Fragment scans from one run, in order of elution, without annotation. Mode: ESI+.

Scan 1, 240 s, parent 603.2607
<peaks>
133.9827 | 74
158.9596 | 57
209.0750 | 60
213.0797 | 74
267.1252 | 115
281.1819 | 58
284.0190 | 63
299.8917 | 71
301.1165 | 49
313.1268 | 999
314.1272 | 346
314.8384 | 34
315.1207 | 94
356.8866 | 58
360.9852 | 68
375.9564 | 52
382.8800 | 44
386.9134 | 63
395.1584 | 60
404.8426 | 39
405.9445 | 55
416.8556 | 47
441.8186 | 66
445.0414 | 68
448.8661 | 58
462.4005 | 50
467.0040 | 49
473.2395 | 50
493.3428 | 60
504.0225 | 84
515.8964 | 60
522.1853 | 94
529.8675 | 74
585.1750 | 60
600.2485 | 52
600.5655 | 81
</peaks>

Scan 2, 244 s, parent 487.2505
<peaks>
175.1022 | 105
186.0881 | 149
197.0057 | 102
220.9297 | 156
232.1682 | 117
242.8630 | 73
247.2621 | 107
255.1213 | 999
256.1247 | 451
257.1227 | 90
258.0234 | 105
262.9507 | 66
266.9385 | 115
285.6904 | 100
294.0905 | 124
294.1895 | 46
296.9301 | 141
300.6834 | 73
300.9113 | 112
308.3517 | 171
311.0135 | 97
318.9039 | 85
325.9080 | 78
328.9547 | 146
339.1320 | 107
346.8983 | 97
346.9465 | 127
359.8877 | 100
360.8511 | 73
394.0968 | 93
398.8244 | 78
406.1631 | 95
419.8863 | 93
</peaks>

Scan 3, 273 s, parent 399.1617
<peaks>
152.9426 | 167
173.0731 | 156
179.9102 | 139
188.9286 | 144
189.0134 | 153
195.0606 | 196
196.0746 | 136
209.0796 | 915
210.0792 | 176
213.0736 | 557
214.0797 | 165
215.0888 | 130
227.0546 | 173
242.9354 | 118
243.0378 | 133
257.0631 | 139
265.1380 | 90
295.1143 | 999
296.1230 | 133
297.1200 | 107
297.1955 | 113
299.1021 | 393
301.1208 | 141
307.1589 | 107
308.2167 | 90
316.1037 | 127
317.0952 | 107
327.0457 | 205
327.0889 | 144
337.1060 | 115
339.0492 | 113
348.9155 | 101
354.8590 | 139
383.1174 | 130
391.0031 | 115
399.1589 | 687
</peaks>

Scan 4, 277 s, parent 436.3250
<peaks>
109.0256 | 49
127.0392 | 49
145.0468 | 68
150.0868 | 55
153.0460 | 56
160.9629 | 44
164.0403 | 51
186.9230 | 44
192.9430 | 41
199.2024 | 50
204.9255 | 65
208.9767 | 40
218.1906 | 46
225.0105 | 64
231.0532 | 52
240.9321 | 45
244.0592 | 41
244.9181 | 41
249.0735 | 43
263.0780 | 47
274.2720 | 118
275.8736 | 59
279.0594 | 44
301.0191 | 47
317.1975 | 58
325.0471 | 54
333.9485 | 52
337.8916 | 55
347.9565 | 62
352.0073 | 52
371.2547 | 42
373.2552 | 43
392.1923 | 52
410.8302 | 43
426.7297 | 48
436.3257 | 999
</peaks>

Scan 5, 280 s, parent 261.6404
<peaks>
97.0684 | 717
105.0641 | 717
137.0990 | 896
141.0750 | 999
148.9910 | 666
150.0106 | 756
171.1228 | 845
172.0692 | 730
173.1307 | 640
178.9532 | 717
183.9746 | 768
189.0217 | 640
192.9631 | 666
197.1351 | 781
199.0090 | 807
209.0174 | 691
211.1173 | 768
211.1578 | 691
217.0255 | 615
222.1333 | 845
231.1424 | 679
235.1354 | 691
235.1598 | 679
239.1780 | 935
244.1436 | 807
259.9206 | 730
</peaks>

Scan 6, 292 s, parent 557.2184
<peaks>
109.0235 | 135
115.0393 | 116
184.0714 | 116
188.9088 | 133
195.0664 | 141
196.0576 | 181
203.1515 | 135
213.0704 | 111
214.0768 | 125
222.0676 | 119
224.1068 | 135
252.8900 | 138
259.8976 | 146
260.9189 | 116
261.0604 | 127
281.0964 | 254
282.0940 | 160
299.1091 | 122
318.1232 | 141
318.8691 | 149
367.1463 | 157
368.1396 | 138
368.9726 | 179
381.1558 | 114
385.1546 | 398
386.1523 | 184
395.8817 | 119
401.0223 | 116
435.9178 | 168
471.1816 | 130
473.1820 | 122
537.1522 | 116
538.3630 | 149
538.4122 | 122
539.3824 | 135
557.2171 | 999
</peaks>

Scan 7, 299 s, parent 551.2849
<peaks>
117.9584 | 82
135.0462 | 78
164.9181 | 84
170.0564 | 60
185.0363 | 98
189.1195 | 62
205.9092 | 84
230.0022 | 88
253.1080 | 64
283.1632 | 50
284.9074 | 54
289.9348 | 90
291.1900 | 65
296.9578 | 50
303.1251 | 81
312.1589 | 50
319.8965 | 119
338.0446 | 62
344.1720 | 74
346.1946 | 81
350.3694 | 93
372.1288 | 82
375.1564 | 48
380.9260 | 95
392.8693 | 78
394.2789 | 96
399.1626 | 78
399.2262 | 76
481.1806 | 54
482.2166 | 65
496.3113 | 59
519.8163 | 67
522.8109 | 68
549.2514 | 144
549.3383 | 59
551.2816 | 999
</peaks>

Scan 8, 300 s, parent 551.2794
<peaks>
184.0256 | 87
184.0757 | 133
185.0448 | 106
232.9216 | 119
235.0832 | 80
253.1371 | 121
268.9232 | 92
283.1638 | 109
284.8307 | 106
293.1705 | 92
299.1077 | 152
341.9868 | 94
349.1493 | 116
349.9456 | 106
367.2049 | 133
368.8581 | 106
377.8643 | 80
377.9069 | 145
381.1638 | 106
387.9664 | 133
389.2219 | 123
395.1655 | 111
406.8143 | 143
413.9181 | 102
419.1008 | 97
454.8557 | 90
460.8816 | 99
466.1476 | 145
473.0135 | 114
485.1845 | 121
527.3543 | 82
542.3358 | 99
548.2053 | 104
549.2575 | 123
549.3056 | 121
551.2773 | 999
</peaks>

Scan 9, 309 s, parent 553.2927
<peaks>
146.1094 | 142
158.9646 | 171
175.0372 | 151
184.0340 | 142
185.0371 | 142
188.9232 | 122
191.0630 | 125
192.9438 | 148
203.9186 | 125
239.1165 | 130
251.0551 | 133
257.1398 | 203
272.9334 | 122
293.1268 | 125
309.8648 | 174
318.1879 | 139
332.0933 | 116
335.1942 | 116
340.8694 | 122
360.1387 | 133
367.2094 | 122
414.1092 | 110
416.0839 | 209
416.1894 | 145
421.1045 | 107
421.8890 | 171
422.5065 | 116
423.0016 | 203
427.8126 | 133
433.0523 | 156
483.2278 | 119
511.2913 | 119
520.2632 | 162
526.1996 | 119
535.3055 | 156
553.2960 | 999
</peaks>

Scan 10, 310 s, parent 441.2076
<peaks>
113.0607 | 83
123.0398 | 95
131.1074 | 44
141.0501 | 103
163.0735 | 95
211.0940 | 115
222.8991 | 85
223.0918 | 669
224.1036 | 129
241.1049 | 999
242.1097 | 168
243.8169 | 75
245.9035 | 119
251.0863 | 91
251.1462 | 93
258.9172 | 91
279.8715 | 81
284.2300 | 75
285.0694 | 111
309.1396 | 144
319.2392 | 85
320.9376 | 53
323.1464 | 566
324.1540 | 105
340.8653 | 81
341.1549 | 368
342.1563 | 101
342.9888 | 36
343.1611 | 81
348.8595 | 73
351.2948 | 85
367.1631 | 59
376.1951 | 71
390.8847 | 55
406.9671 | 91
441.2097 | 307
</peaks>

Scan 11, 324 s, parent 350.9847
<peaks>
119.0852 | 180
128.9507 | 99
143.0935 | 126
162.8596 | 81
163.1035 | 86
176.1549 | 94
191.0624 | 34
195.1028 | 137
199.1095 | 122
199.1488 | 103
209.0715 | 60
227.0210 | 126
231.0813 | 84
272.9326 | 86
284.9144 | 101
286.1049 | 71
287.1359 | 101
288.9869 | 56
289.9045 | 107
292.1930 | 77
292.9351 | 94
293.1668 | 137
295.0879 | 131
303.1877 | 146
317.1901 | 79
331.1753 | 71
349.1814 | 999
349.3125 | 81
</peaks>

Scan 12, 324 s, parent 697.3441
<peaks>
107.9662 | 144
147.9938 | 157
184.0578 | 80
207.1335 | 120
225.0312 | 86
269.1319 | 89
288.9396 | 179
299.0986 | 91
337.0869 | 82
344.0321 | 64
423.2255 | 111
431.9128 | 131
433.1214 | 86
446.8808 | 106
454.8000 | 97
477.8645 | 102
479.1009 | 75
495.2040 | 106
511.2042 | 80
515.7953 | 100
518.7601 | 60
529.1559 | 106
533.8268 | 71
535.2841 | 115
546.2167 | 109
558.9041 | 55
601.7591 | 100
602.2376 | 40
631.0084 | 55
637.2128 | 35
692.0134 | 89
695.3052 | 122
695.3419 | 95
697.3376 | 999
</peaks>

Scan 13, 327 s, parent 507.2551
<peaks>
122.0311 | 54
132.0886 | 97
139.0774 | 65
159.9949 | 64
171.1096 | 50
184.0770 | 58
185.0477 | 58
241.0961 | 57
253.1341 | 49
277.1712 | 51
281.0981 | 76
301.7795 | 57
305.2364 | 74
315.1523 | 57
353.1550 | 49
362.9007 | 56
374.9147 | 56
379.1889 | 64
389.6542 | 81
393.1388 | 53
417.2493 | 71
426.1958 | 64
432.2818 | 62
447.2646 | 50
449.8232 | 56
461.2195 | 74
463.1320 | 69
465.1473 | 64
472.7022 | 61
476.5829 | 53
477.6783 | 61
481.1558 | 88
493.2493 | 62
505.2110 | 93
505.3094 | 50
507.2548 | 999
</peaks>

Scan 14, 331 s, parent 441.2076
<peaks>
109.0633 | 153
127.0350 | 208
141.0563 | 169
144.1005 | 160
159.0852 | 232
160.0355 | 190
173.1336 | 160
187.1467 | 169
209.0464 | 193
209.0775 | 343
210.0855 | 153
220.8806 | 165
223.0901 | 265
227.0920 | 334
231.1366 | 171
237.1105 | 671
237.1695 | 165
238.1077 | 171
241.1057 | 999
245.9415 | 187
255.0825 | 150
255.1747 | 156
281.0753 | 235
286.8875 | 196
288.9102 | 160
297.2645 | 160
315.1000 | 162
323.1443 | 809
324.1478 | 165
327.1406 | 885
328.1445 | 153
334.8848 | 153
336.2374 | 160
337.1603 | 256
342.1607 | 205
441.2054 | 463
</peaks>

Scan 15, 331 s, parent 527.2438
<peaks>
155.0148 | 172
158.9648 | 175
168.0621 | 165
172.0955 | 148
184.0072 | 212
184.0739 | 427
209.0801 | 229
209.1126 | 246
223.0922 | 484
241.1069 | 282
241.1429 | 178
242.1143 | 155
244.1314 | 178
309.1294 | 693
310.1358 | 404
318.1526 | 198
323.1488 | 158
327.1443 | 353
341.1535 | 723
342.1521 | 286
354.9344 | 205
364.2409 | 229
369.1688 | 158
372.8450 | 151
409.1799 | 521
410.1903 | 219
410.2352 | 195
417.2827 | 165
427.1925 | 377
462.1912 | 266
478.7979 | 155
487.0947 | 165
494.2010 | 198
524.2570 | 161
525.2965 | 168
527.2448 | 999
</peaks>

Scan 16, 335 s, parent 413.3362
<peaks>
95.0902 | 179
98.0586 | 84
98.0730 | 85
109.1006 | 166
113.0713 | 92
115.0859 | 999
116.0710 | 66
121.1037 | 84
127.0820 | 84
133.0922 | 77
135.1207 | 87
139.1127 | 75
141.0585 | 80
147.1221 | 70
157.0981 | 75
158.0814 | 135
159.0725 | 107
162.1065 | 92
164.0763 | 66
184.9504 | 63
187.0295 | 92
207.1541 | 77
225.1035 | 81
260.2319 | 78
264.2671 | 82
277.2178 | 65
281.0816 | 69
282.2908 | 67
293.0653 | 73
298.9238 | 75
307.1555 | 63
349.1647 | 93
352.2208 | 67
378.2994 | 87
379.3075 | 92
407.0197 | 66
</peaks>

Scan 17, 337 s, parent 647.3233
<peaks>
158.9669 | 47
161.1297 | 79
165.2049 | 47
195.9881 | 44
265.2059 | 55
273.1698 | 47
288.9232 | 55
292.1527 | 64
327.0814 | 52
333.1963 | 59
336.2366 | 79
356.8448 | 65
357.2020 | 62
371.1131 | 70
379.2431 | 54
380.8455 | 55
392.2079 | 46
427.1248 | 79
437.1978 | 54
445.2339 | 93
473.9318 | 51
485.8294 | 61
494.8063 | 54
496.7695 | 58
509.2739 | 70
510.2740 | 124
518.1583 | 58
532.3205 | 59
538.8008 | 57
567.1835 | 54
574.0818 | 46
599.3118 | 52
603.3132 | 72
608.9632 | 50
615.2659 | 82
647.3235 | 999
</peaks>

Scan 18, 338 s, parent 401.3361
<peaks>
98.0671 | 103
101.0977 | 139
101.9500 | 106
109.1048 | 156
112.0915 | 112
113.0720 | 116
114.0555 | 209
115.0855 | 999
116.0701 | 330
116.0896 | 275
116.1047 | 95
119.0856 | 110
122.0642 | 112
133.0939 | 148
139.0377 | 139
139.0870 | 112
142.0744 | 112
149.1077 | 93
153.0067 | 118
158.0750 | 95
174.1247 | 108
194.9401 | 93
216.0649 | 103
218.0441 | 131
236.0274 | 101
259.0646 | 139
261.0609 | 131
267.1056 | 99
274.0359 | 112
289.1637 | 106
303.1297 | 99
323.1702 | 116
330.2786 | 97
359.1497 | 108
366.2991 | 160
384.3116 | 120
</peaks>

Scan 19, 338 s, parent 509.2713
<peaks>
107.9634 | 100
201.0356 | 96
206.9222 | 80
207.0969 | 84
220.9366 | 107
223.0717 | 123
224.9423 | 107
235.0317 | 78
237.1141 | 66
240.0715 | 88
241.9376 | 96
278.1796 | 160
297.1098 | 82
317.0811 | 148
319.2146 | 131
321.1805 | 68
337.1646 | 80
349.9648 | 123
355.1591 | 76
356.9128 | 113
359.1422 | 92
361.8705 | 66
365.0691 | 82
388.1631 | 68
397.7022 | 64
418.2097 | 92
445.2386 | 80
445.2890 | 70
454.8309 | 113
465.2336 | 90
465.3795 | 76
470.3042 | 119
505.3278 | 72
506.9985 | 78
507.2565 | 86
509.2766 | 999
</peaks>

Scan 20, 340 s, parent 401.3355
<peaks>
113.0737 | 180
115.0853 | 999
115.1059 | 154
116.0816 | 346
128.9806 | 128
131.0822 | 130
133.0950 | 254
149.0107 | 95
149.1371 | 85
151.1392 | 119
158.0803 | 100
159.0828 | 104
161.0999 | 88
167.0086 | 128
169.0855 | 71
180.0975 | 90
207.1316 | 93
212.9580 | 123
219.1273 | 66
244.9470 | 130
253.0809 | 104
266.9044 | 57
283.7176 | 57
287.1540 | 104
293.2124 | 112
317.2376 | 93
321.0684 | 78
336.2595 | 74
338.3026 | 109
347.2230 | 64
347.2984 | 93
366.2952 | 104
</peaks>

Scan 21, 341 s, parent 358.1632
<peaks>
95.0515 | 187
112.9910 | 168
127.0391 | 171
131.0019 | 246
135.1150 | 300
147.0372 | 190
156.0365 | 376
158.9912 | 173
168.0414 | 233
174.0303 | 190
175.0294 | 160
184.0233 | 190
186.0456 | 195
196.1083 | 347
198.1061 | 195
201.0053 | 238
217.0365 | 217
219.0189 | 211
219.0540 | 796
224.9485 | 171
228.0565 | 428
233.0328 | 165
235.0441 | 160
237.0285 | 279
237.0665 | 208
237.1878 | 162
261.2207 | 195
263.0393 | 168
277.1378 | 999
293.0554 | 596
294.0525 | 208
299.1719 | 165
303.0849 | 179
311.0648 | 433
336.2646 | 176
358.1643 | 433
</peaks>

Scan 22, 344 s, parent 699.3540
<peaks>
107.9623 | 133
131.0820 | 163
158.9596 | 112
171.1150 | 170
185.1318 | 398
189.1202 | 160
201.1570 | 129
226.9527 | 163
239.1257 | 241
257.2260 | 139
267.2195 | 126
268.2192 | 177
288.9380 | 146
293.1812 | 143
312.1777 | 129
412.1674 | 112
430.8724 | 129
437.1247 | 177
457.9417 | 119
474.8470 | 146
478.8627 | 200
483.2890 | 170
486.1678 | 190
504.8761 | 241
527.1632 | 143
537.3057 | 129
542.8745 | 187
553.0773 | 177
562.8319 | 150
563.2428 | 153
586.7550 | 146
643.3384 | 153
647.9352 | 153
655.2661 | 136
657.3923 | 122
699.3470 | 999
</peaks>

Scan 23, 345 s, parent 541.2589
<peaks>
104.1043 | 229
139.0260 | 130
146.9829 | 188
175.1400 | 122
184.0739 | 171
223.0922 | 489
223.1670 | 125
241.1071 | 226
242.1074 | 142
254.1710 | 127
266.9920 | 145
288.9271 | 130
292.8987 | 122
300.9129 | 159
313.1669 | 151
323.1435 | 834
323.1919 | 145
324.1520 | 400
325.1510 | 249
335.2527 | 237
336.2446 | 182
337.0991 | 151
340.9468 | 197
341.1565 | 759
342.1495 | 142
343.1840 | 145
344.0813 | 153
383.1567 | 122
412.1879 | 142
423.2000 | 402
441.2079 | 559
481.2368 | 519
482.2278 | 211
497.3206 | 203
498.3259 | 180
541.2625 | 999
</peaks>

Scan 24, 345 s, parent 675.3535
<peaks>
140.1477 | 125
173.1309 | 136
231.0639 | 78
243.2180 | 95
246.1006 | 44
262.2265 | 106
273.1111 | 92
275.2334 | 64
313.1105 | 62
333.2078 | 65
348.1022 | 53
360.9854 | 44
368.9048 | 60
383.8505 | 97
391.9210 | 108
405.8605 | 44
442.9238 | 99
443.2045 | 62
451.2560 | 48
476.8878 | 72
481.2475 | 95
519.1066 | 101
540.3783 | 81
561.1621 | 57
561.8224 | 92
634.3848 | 44
672.4188 | 55
675.3572 | 999
</peaks>

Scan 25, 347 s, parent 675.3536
<peaks>
158.9720 | 179
165.0617 | 78
200.9564 | 96
204.9485 | 106
211.0911 | 140
222.1064 | 133
223.1339 | 83
235.1565 | 101
262.9194 | 124
281.9663 | 71
284.2233 | 113
334.9205 | 142
353.2672 | 99
357.2009 | 99
382.8600 | 99
437.1908 | 87
454.8220 | 103
475.1371 | 83
483.3454 | 69
487.0498 | 101
490.8521 | 87
492.9753 | 101
499.7816 | 80
512.9481 | 135
522.8533 | 131
537.2913 | 126
541.2012 | 87
556.1232 | 145
586.8123 | 103
594.0807 | 133
609.2088 | 90
619.1225 | 80
631.3495 | 103
652.7206 | 94
673.2384 | 110
675.3557 | 999
</peaks>

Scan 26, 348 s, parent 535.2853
<peaks>
69.9116 | 179
107.9663 | 326
141.1245 | 120
158.9644 | 147
177.0385 | 165
185.0720 | 123
196.9282 | 138
245.1550 | 159
251.0831 | 106
251.1178 | 144
254.0816 | 138
262.9309 | 320
291.9077 | 170
305.2119 | 118
305.8973 | 156
321.2157 | 182
322.0367 | 138
335.2083 | 156
346.8809 | 138
347.2480 | 126
354.2852 | 182
370.8869 | 109
373.2401 | 170
385.9073 | 118
396.9083 | 112
434.2577 | 120
442.2363 | 126
449.2871 | 112
451.3312 | 162
457.2572 | 129
471.1801 | 167
501.3221 | 135
531.2831 | 109
532.2607 | 135
532.3480 | 115
535.2867 | 999
</peaks>

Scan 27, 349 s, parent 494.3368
<peaks>
104.1083 | 673
105.9391 | 99
124.9951 | 123
147.1215 | 161
166.0683 | 111
184.0727 | 999
185.0749 | 142
186.0805 | 99
216.9845 | 135
222.9409 | 123
236.1492 | 380
237.0896 | 123
237.1569 | 144
237.2183 | 142
247.1162 | 137
271.1771 | 125
299.0684 | 132
311.1342 | 130
311.2556 | 253
316.1887 | 142
325.1302 | 109
341.1744 | 149
351.8475 | 109
357.1911 | 154
389.2671 | 142
405.2523 | 149
409.2271 | 123
417.2375 | 109
420.2349 | 111
439.1451 | 151
469.1783 | 113
476.3413 | 314
477.3151 | 130
478.3319 | 120
491.2495 | 151
491.2980 | 123
</peaks>

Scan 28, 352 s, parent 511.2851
<peaks>
105.0681 | 122
117.0698 | 99
119.0842 | 91
121.1007 | 83
135.1176 | 178
147.1153 | 177
159.1149 | 89
161.0135 | 102
161.1305 | 104
173.1296 | 141
175.1449 | 189
176.1498 | 77
189.1268 | 77
192.1463 | 91
193.0845 | 82
195.1058 | 85
217.1630 | 67
229.0921 | 111
231.2026 | 76
232.2175 | 70
239.1838 | 82
239.2300 | 71
241.1998 | 119
259.2020 | 65
260.2155 | 96
264.9239 | 65
307.2179 | 65
315.2263 | 73
351.2512 | 79
353.1922 | 67
367.1859 | 88
372.8249 | 71
400.6520 | 71
406.2165 | 68
509.2992 | 120
511.2876 | 999
</peaks>

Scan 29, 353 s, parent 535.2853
<peaks>
104.1070 | 72
132.1001 | 69
138.0626 | 56
143.0910 | 62
156.9853 | 72
160.9828 | 56
185.0417 | 83
235.0979 | 58
237.0090 | 61
262.9287 | 52
275.0308 | 64
286.9434 | 54
320.1208 | 79
349.1634 | 46
353.1203 | 46
364.1860 | 48
370.8898 | 66
374.2280 | 63
383.1784 | 66
386.1997 | 57
386.8414 | 64
387.1585 | 46
391.1080 | 50
412.9096 | 62
419.0266 | 87
421.2254 | 57
427.1566 | 46
429.0797 | 89
429.1292 | 73
433.8462 | 67
461.1797 | 68
489.3087 | 47
516.3871 | 53
533.2884 | 100
533.3388 | 66
535.2850 | 999
</peaks>

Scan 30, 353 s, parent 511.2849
<peaks>
104.1396 | 156
106.0821 | 64
109.0670 | 92
148.0107 | 89
149.0925 | 141
171.1136 | 165
173.1354 | 147
180.0271 | 132
188.1600 | 104
227.0898 | 153
241.2005 | 144
259.2078 | 159
260.8896 | 144
297.8364 | 110
312.0043 | 138
319.1850 | 162
322.3502 | 132
323.0939 | 107
345.0107 | 141
351.2678 | 156
373.1238 | 129
395.8137 | 165
398.3122 | 110
403.4965 | 92
404.4926 | 67
425.2953 | 187
438.8433 | 98
439.2186 | 150
444.1793 | 83
451.2582 | 92
465.1159 | 101
477.2422 | 70
481.8838 | 120
487.3472 | 95
509.2661 | 116
511.2840 | 999
</peaks>

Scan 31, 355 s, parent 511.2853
<peaks>
133.0970 | 128
137.0943 | 169
183.0928 | 94
215.1734 | 142
237.1078 | 117
249.9272 | 105
256.9003 | 92
264.1278 | 172
267.0924 | 133
278.1562 | 125
297.1508 | 178
314.7851 | 180
329.1472 | 119
331.2195 | 139
337.2046 | 94
339.0600 | 128
347.2074 | 114
349.2426 | 125
360.1761 | 161
365.1107 | 114
375.1460 | 119
377.2614 | 150
399.2195 | 147
404.8061 | 103
407.6621 | 183
411.8358 | 122
421.1490 | 130
438.2194 | 97
447.2605 | 164
450.2455 | 136
468.2172 | 94
470.3211 | 105
484.3043 | 142
505.0993 | 92
509.2838 | 200
511.2866 | 999
</peaks>

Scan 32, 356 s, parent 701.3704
<peaks>
146.9767 | 55
192.1070 | 60
214.1471 | 67
226.9617 | 75
245.1460 | 52
259.1319 | 77
263.2489 | 56
296.8766 | 48
329.1619 | 84
357.2024 | 68
387.8338 | 79
393.2733 | 44
394.2646 | 48
404.8424 | 65
410.2422 | 56
437.2121 | 41
437.8781 | 45
496.8498 | 52
507.2579 | 89
517.1174 | 79
527.2592 | 61
539.3420 | 61
540.3316 | 59
541.3683 | 59
544.8330 | 53
554.9370 | 63
562.8413 | 77
568.1515 | 68
579.0429 | 48
583.1016 | 44
628.2885 | 61
641.2401 | 49
666.9641 | 80
678.9988 | 45
699.3118 | 44
701.3723 | 999
</peaks>

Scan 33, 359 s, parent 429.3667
<peaks>
75.0981 | 132
107.9702 | 203
113.0752 | 213
116.0711 | 278
117.0717 | 115
129.1021 | 999
129.8290 | 132
130.0863 | 291
136.9261 | 152
147.1176 | 261
148.1197 | 139
149.1217 | 122
154.9311 | 193
155.0761 | 342
156.0964 | 135
158.0745 | 169
160.9879 | 159
163.0805 | 210
172.9441 | 176
187.1541 | 152
188.9253 | 203
205.1731 | 139
214.9189 | 135
278.9393 | 254
301.1844 | 115
305.1208 | 146
309.2193 | 115
323.0153 | 129
327.2570 | 180
333.0684 | 149
340.1704 | 125
366.3275 | 149
376.2096 | 146
380.3134 | 149
380.3398 | 207
381.3146 | 146
</peaks>

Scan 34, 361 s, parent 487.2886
<peaks>
98.9790 | 125
107.0865 | 115
119.0869 | 152
126.0266 | 115
129.0676 | 123
132.9056 | 123
133.1030 | 134
149.1382 | 152
158.9684 | 128
165.0351 | 123
182.0537 | 125
195.0129 | 155
197.1141 | 160
215.0581 | 163
235.1550 | 158
239.1855 | 136
245.1816 | 144
249.1584 | 112
252.1486 | 152
256.9177 | 139
299.1932 | 125
311.1881 | 152
314.1512 | 142
324.2815 | 147
325.2290 | 144
330.2002 | 112
337.9885 | 176
345.2313 | 192
361.2737 | 152
373.1571 | 163
387.1923 | 131
403.1633 | 142
426.1684 | 125
427.1468 | 144
471.2896 | 155
487.2814 | 999
</peaks>

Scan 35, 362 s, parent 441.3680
<peaks>
95.0878 | 299
97.0717 | 255
97.1001 | 391
102.0560 | 315
114.0548 | 250
115.0863 | 999
116.0648 | 516
116.0894 | 369
119.0871 | 315
124.9432 | 250
133.0980 | 581
153.0550 | 271
158.0841 | 342
159.0741 | 299
175.1547 | 261
180.9545 | 255
181.1232 | 282
184.0734 | 261
201.7801 | 261
236.1545 | 255
241.0424 | 277
253.1075 | 337
255.0967 | 277
262.1056 | 418
294.1038 | 250
301.1146 | 261
319.9813 | 331
334.8935 | 293
343.1494 | 250
354.1226 | 288
359.3513 | 255
361.1948 | 342
364.0904 | 261
374.2542 | 266
382.2120 | 315
406.3316 | 407
</peaks>

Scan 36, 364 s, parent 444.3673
<peaks>
125.0836 | 172
127.1084 | 132
133.0942 | 141
143.0837 | 146
143.1147 | 146
159.0693 | 163
165.0534 | 129
173.0959 | 239
175.0680 | 110
188.9169 | 115
189.0865 | 183
198.1303 | 152
215.1755 | 135
216.9512 | 90
218.1401 | 146
236.1425 | 129
278.0921 | 177
282.9554 | 124
285.0651 | 113
288.9662 | 124
294.1144 | 56
297.2251 | 135
299.1325 | 129
311.1750 | 146
315.0912 | 90
345.2360 | 118
387.3188 | 132
402.3018 | 101
410.3533 | 104
426.1614 | 104
444.3680 | 999
</peaks>

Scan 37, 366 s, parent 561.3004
<peaks>
102.0573 | 66
116.0342 | 51
124.9994 | 44
164.0685 | 37
165.8066 | 48
184.0714 | 174
185.0449 | 35
214.1003 | 63
220.9355 | 48
288.9130 | 32
289.9460 | 53
292.1391 | 45
293.0957 | 30
295.2257 | 58
323.1949 | 53
336.8902 | 40
339.2212 | 43
345.8587 | 30
375.1729 | 37
393.1939 | 47
399.2468 | 59
409.1179 | 46
426.2903 | 39
429.2292 | 30
448.2668 | 39
451.1114 | 32
474.7380 | 50
477.1651 | 36
485.2593 | 36
491.1960 | 51
492.3700 | 42
516.3026 | 38
544.3262 | 47
547.2042 | 57
557.3159 | 31
561.3005 | 999
</peaks>

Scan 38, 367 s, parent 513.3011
<peaks>
107.0851 | 119
109.0984 | 130
121.1029 | 105
132.0886 | 166
135.1113 | 87
159.1200 | 114
173.0782 | 114
173.1280 | 92
187.1463 | 99
189.0680 | 132
203.0524 | 125
242.8328 | 87
244.2118 | 114
249.9271 | 96
257.1076 | 112
261.2249 | 224
275.1272 | 139
277.1314 | 125
283.1975 | 96
299.1920 | 116
347.2554 | 123
353.2671 | 172
376.1642 | 107
380.8182 | 150
384.1656 | 85
391.2704 | 90
407.2964 | 96
423.2344 | 132
450.1862 | 90
472.3171 | 130
483.1091 | 114
492.3126 | 92
492.3568 | 90
510.2695 | 105
511.3581 | 123
513.3020 | 999
</peaks>

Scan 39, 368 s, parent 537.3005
<peaks>
104.1074 | 56
107.0891 | 42
113.1007 | 39
132.1022 | 47
148.1223 | 44
158.9642 | 63
160.0878 | 52
173.0754 | 42
201.0351 | 43
209.0802 | 42
215.9825 | 56
226.8832 | 40
227.0910 | 43
241.1019 | 47
251.1238 | 40
255.1866 | 63
264.9010 | 41
273.1432 | 58
274.9321 | 38
283.0732 | 46
290.1453 | 44
314.1951 | 41
321.2118 | 51
327.1422 | 48
330.9002 | 47
337.1634 | 38
339.1841 | 51
344.8744 | 54
346.7916 | 40
351.2198 | 43
376.2564 | 53
427.1824 | 59
437.2027 | 60
464.9964 | 60
535.3395 | 67
537.3051 | 999
</peaks>

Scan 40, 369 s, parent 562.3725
<peaks>
104.1049 | 486
132.0986 | 338
134.1067 | 165
135.1134 | 105
139.1124 | 119
173.0805 | 181
220.9330 | 119
230.9905 | 138
233.0915 | 146
251.9539 | 143
253.1463 | 105
289.1514 | 151
293.1702 | 113
294.2071 | 105
295.1124 | 146
297.2462 | 146
307.1652 | 132
323.9999 | 157
324.1934 | 113
331.9762 | 111
334.9892 | 105
359.8846 | 135
369.1942 | 186
411.8633 | 127
415.2408 | 162
424.2293 | 132
428.8493 | 132
432.1693 | 124
455.2160 | 138
459.2611 | 130
495.1907 | 113
501.2778 | 192
502.2843 | 127
507.2476 | 165
545.3705 | 122
562.3770 | 999
</peaks>

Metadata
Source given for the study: Scleractinia
Acquired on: maXis
Preparation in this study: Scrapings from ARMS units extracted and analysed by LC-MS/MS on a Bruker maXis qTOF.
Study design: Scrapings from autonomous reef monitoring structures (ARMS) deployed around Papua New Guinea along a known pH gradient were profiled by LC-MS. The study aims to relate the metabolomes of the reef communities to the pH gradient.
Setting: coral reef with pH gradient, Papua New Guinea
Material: ARMS unit scrapings
Method: maXis qTOF LC-MS
Dataset: Papua New Guinea pH gradient ARMS
Keywords: marine, coral, ARMS
